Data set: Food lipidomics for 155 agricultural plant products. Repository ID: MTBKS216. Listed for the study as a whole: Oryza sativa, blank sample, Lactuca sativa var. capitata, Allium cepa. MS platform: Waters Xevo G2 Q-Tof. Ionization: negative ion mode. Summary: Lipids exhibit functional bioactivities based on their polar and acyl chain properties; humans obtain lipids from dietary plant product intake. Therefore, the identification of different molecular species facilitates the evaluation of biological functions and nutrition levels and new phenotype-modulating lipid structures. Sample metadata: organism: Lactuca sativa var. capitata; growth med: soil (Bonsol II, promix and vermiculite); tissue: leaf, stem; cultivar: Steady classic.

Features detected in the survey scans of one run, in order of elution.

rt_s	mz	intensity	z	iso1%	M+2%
492	107.026	1.7e2	-	-	-
493	1049.861	4.2e2	-	-	-
493	734.451	3.4e2	-	-	-
493	127.049	2.6e2	-	-	-
493	197.808	3.6e2	-	-	-
493	142.883	2.5e2	-	-	-
493	126.032	2.4e2	-	-	-
493	322.715	1.5e2	-	-	-
494	769.426	2.7e2	-	-	-
494	106.039	2.2e2	-	-	-
494	187.946	1.6e2	-	-	-
494	951.510	1.9e2	-	-	-
495	195.812	3.2e2	-	-	-
495	794.436	2.4e2	-	-	-
495	110.044	1.8e2	-	-	-
495	182.840	1.6e2	-	-	-
495	124.051	2.6e2	-	-	-
495	123.061	1.8e2	-	-	-
495	758.473	1.8e2	-	-	-
496	673.486	3.0e2	-	-	-
496	199.805	1.8e2	-	-	-
496	134.037	1.6e2	-	-	-
496	756.436	2.6e2	-	-	-
497	729.429	3.2e2	-	-	-
497	769.447	2.8e2	-	-	-
497	591.604	3.4e2	-	-	-
497	692.438	1.9e2	-	-	-
497	564.577	3.5e2	-	-	-
497	683.638	2.6e2	-	-	-
498	136.054	2.1e2	-	-	-
498	137.010	2.1e2	-	-	-
498	753.432	1.9e2	-	-	-
498	286.755	1.8e2	-	-	-
498	133.045	1.7e2	-	-	-
498	322.714	3.3e2	-	-	-
498	144.878	2.9e2	-	-	-
498	139.004	2.7e2	-	-	-
498	699.496	1.6e2	-	-	-
498	938.544	3.7e2	-	-	-
498	937.532	3.0e2	-	-	-
499	670.456	3.8e2	-	-	-
499	734.463	3.0e2	-	-	-
499	754.439	2.2e2	-	-	-
499	124.055	1.7e2	-	-	-
499	1020.825	2.8e2	-	-	-
499	564.584	1.8e2	-	-	-
499	1020.807	2.1e2	-	-	-
499	142.886	1.9e2	-	-	-
499	226.898	1.8e2	-	-	-
499	146.967	1.5e2	-	-	-
499	938.527	3.2e2	-	-	-
499	123.058	3.0e2	-	-	-
499	1019.799	1.8e2	-	-	-
500	563.574	6.8e2	-	-	-
500	683.641	2.2e2	-	-	-
500	791.426	3.4e2	-	-	-
500	127.053	3.4e2	-	-	-
500	485.277	2.0e2	-	-	-
500	320.716	1.6e2	-	-	-
501	756.453	5.5e2	-	-	-
501	195.809	4.6e2	-	-	-
501	683.631	2.0e2	-	-	-
501	781.448	1.7e2	-	-	-
501	669.443	5.1e2	-	-	-
501	197.812	2.3e2	-	-	-
501	324.717	1.7e2	-	-	-
501	694.452	6.9e2	-	-	-
501	938.543	2.7e2	-	-	-
501	124.051	2.5e2	-	-	-
502	142.883	2.3e2	-	-	-
502	148.053	2.2e2	-	-	-
502	769.426	3.8e2	-	-	-
502	134.034	1.6e2	-	-	-
502	485.288	2.9e2	-	-	-
502	589.598	2.2e2	-	-	-
502	815.406	2.2e2	-	-	-
503	144.883	4.5e2	-	-	-
503	670.458	3.2e2	-	-	-
503	729.438	2.1e2	-	-	-
503	150.068	1.7e2	-	-	-
503	672.470	7.1e2	-	-	-
504	669.443	5.6e2	-	-	-
504	699.501	3.1e2	-	-	-
504	322.720	2.4e2	-	-	-
504	673.482	2.2e2	-	-	-
504	697.472	3.7e2	-	-	-
504	197.807	3.6e2	-	-	-
504	691.443	1.9e2	-	-	-
504	999.825	2.3e2	-	-	-
504	756.435	2.1e2	-	-	-
504	1011.800	2.0e2	-	-	-
505	758.455	5.3e2	-	-	-
505	1012.834	3.9e2	-	-	-
505	142.885	2.8e2	-	-	-
505	136.054	2.1e2	-	-	-
505	1013.802	3.2e2	-	-	-
505	951.509	3.2e2	-	-	-
506	1445.950	2.3e2	-	-	-
506	757.447	2.0e2	-	-	-
506	735.467	1.8e2	-	-	-
